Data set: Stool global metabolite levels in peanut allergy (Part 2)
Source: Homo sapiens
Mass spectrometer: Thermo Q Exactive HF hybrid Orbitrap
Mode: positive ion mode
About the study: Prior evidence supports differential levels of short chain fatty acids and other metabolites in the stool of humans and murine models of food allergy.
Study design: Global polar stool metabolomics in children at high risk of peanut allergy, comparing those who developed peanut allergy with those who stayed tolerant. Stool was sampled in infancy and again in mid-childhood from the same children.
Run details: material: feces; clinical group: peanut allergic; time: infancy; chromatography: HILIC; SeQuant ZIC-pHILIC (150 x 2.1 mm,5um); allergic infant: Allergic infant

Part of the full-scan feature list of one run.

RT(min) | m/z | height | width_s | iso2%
7.87 | 267.0987 | 9.8e4 | 12 | -
7.90 | 329.1435 | 2.3e5 | 15 | -
7.90 | 226.0697 | 2.1e5 | 6 | -
7.90 | 234.0758 | 2.0e5 | 9 | -
7.90 | 253.1304 | 1.5e5 | 9 | -
7.90 | 112.0292 | 1.5e5 | 13 | -
7.90 | 116.0712 | 1.2e5 | 24 | -
7.90 | 291.0696 | 1.0e5 | 17 | -
7.93 | 132.0741 | 6.4e5 | 6 | -
7.93 | 223.0945 | 4.8e5 | 12 | -
7.93 | 315.1561 | 2.8e5 | 14 | -
7.93 | 205.1189 | 2.5e5 | 11 | -
7.93 | 132.1567 | 1.7e5 | 16 | -
7.95 | 180.0886 | 3.5e5 | 21 | -
7.95 | 208.1188 | 3.5e5 | 24 | -
7.95 | 174.1132 | 1.9e5 | 12 | -
7.95 | 206.0468 | 1.6e5 | 6 | -
7.95 | 192.0871 | 1.6e5 | 28 | -
7.95 | 214.0917 | 1.5e5 | 30 | -
7.95 | 322.1985 | 1.1e5 | 9 | -
7.95 | 113.0479 | 1.0e5 | 15 | -
7.95 | 234.0782 | 1.0e5 | 16 | -
7.95 | 325.1860 | 9.1e4 | 8 | -
7.98 | 135.1018 | 6.4e5 | 32 | -
7.98 | 320.1798 | 6.1e5 | 13 | -
7.98 | 131.0706 | 3.5e5 | 22 | -
7.98 | 133.0991 | 3.5e5 | 11 | -
7.98 | 223.0927 | 3.4e5 | 18 | -
7.98 | 180.0873 | 3.2e5 | 19 | -
7.98 | 131.7418 | 2.6e5 | 12 | -
7.98 | 315.1596 | 2.5e5 | 13 | -
7.98 | 171.0761 | 2.4e5 | 10 | -
7.98 | 132.4640 | 2.3e5 | 10 | -
7.98 | 129.0551 | 2.0e5 | 16 | -
7.98 | 118.1094 | 2.0e5 | 9 | -
7.98 | 187.0589 | 1.4e5 | 17 | -
7.98 | 175.1077 | 1.3e5 | 21 | -
7.98 | 190.0844 | 1.3e5 | 8 | -
7.98 | 194.1023 | 1.2e5 | 31 | -
7.98 | 328.1130 | 1.1e5 | 10 | -
7.98 | 86.0824 | 1.1e5 | 6 | -
7.98 | 183.1021 | 1.1e5 | 10 | -
7.98 | 314.1694 | 9.8e4 | 26 | -
8.00 | 320.1827 | 6.1e5 | 15 | -
8.00 | 178.0533 | 4.2e5 | 12 | -
8.00 | 84.0450 | 3.8e5 | 15 | -
8.00 | 134.1086 | 2.5e5 | 12 | -
8.00 | 253.1282 | 1.5e5 | 13 | -
8.00 | 218.1376 | 1.5e5 | 15 | -
8.00 | 205.1195 | 1.4e5 | 7 | -
8.00 | 327.1986 | 9.2e4 | 7 | -
8.00 | 195.0487 | 9.1e4 | 7 | -
8.02 | 85.0290 | 5.0e5 | 18 | -
8.02 | 411.1491 | 4.4e5 | 12 | -
8.02 | 97.0289 | 3.9e5 | 20 | -
8.02 | 167.0919 | 3.0e5 | 10 | -
8.02 | 218.0705 | 2.5e5 | 16 | -
8.02 | 118.0631 | 2.3e5 | 20 | -
8.02 | 72.0815 | 2.1e5 | 13 | -
8.02 | 149.0809 | 2.1e5 | 7 | -
8.02 | 81.0341 | 1.8e5 | 15 | -
8.02 | 124.0591 | 1.8e5 | 7 | -
8.02 | 153.0663 | 1.7e5 | 13 | -
8.02 | 132.0855 | 1.7e5 | 7 | -
8.02 | 132.1171 | 1.5e5 | 16 | -
8.02 | 328.1092 | 1.4e5 | 8 | -
8.02 | 333.1996 | 1.3e5 | 15 | -
8.02 | 184.1187 | 1.2e5 | 14 | -
8.02 | 206.0450 | 1.1e5 | 13 | -
8.02 | 165.0914 | 1.1e5 | 7 | -
8.02 | 201.1130 | 1.0e5 | 9 | -
8.02 | 182.1025 | 9.5e4 | 12 | -
8.05 | 411.1450 | 5.2e5 | 12 | -
8.05 | 133.0994 | 3.3e5 | 11 | -
8.05 | 69.0706 | 2.9e5 | 17 | -
8.05 | 213.1151 | 2.8e5 | 18 | -
8.05 | 89.1080 | 2.4e5 | 24 | -
8.05 | 127.0396 | 2.3e5 | 20 | -
8.05 | 171.0770 | 2.2e5 | 13 | -
8.05 | 218.1397 | 2.2e5 | 16 | -
8.05 | 173.0677 | 2.0e5 | 16 | -
8.05 | 132.0868 | 1.8e5 | 18 | -
8.05 | 132.0479 | 1.5e5 | 15 | -
8.05 | 171.1495 | 1.4e5 | 12 | -
8.05 | 195.0871 | 1.2e5 | 22 | -
8.05 | 332.2043 | 9.2e4 | 7 | -
8.05 | 112.0299 | 9.2e4 | 10 | -
8.07 | 317.0857 | 4.2e5 | 14 | -
8.07 | 222.0973 | 4.0e5 | 18 | -
8.07 | 178.0538 | 3.6e5 | 9 | -
8.07 | 173.0673 | 2.5e5 | 18 | -
8.07 | 333.1961 | 1.7e5 | 14 | -
8.07 | 139.1488 | 1.3e5 | 15 | -
8.07 | 266.1218 | 1.2e5 | 23 | -
8.07 | 359.2415 | 1.2e5 | 12 | -
8.07 | 139.0898 | 1.1e5 | 12 | -
8.09 | 317.0824 | 3.8e5 | 14 | -
8.09 | 289.0905 | 2.3e5 | 13 | -
8.09 | 196.0611 | 2.3e5 | 36 | -
8.09 | 140.0685 | 2.2e5 | 6 | -
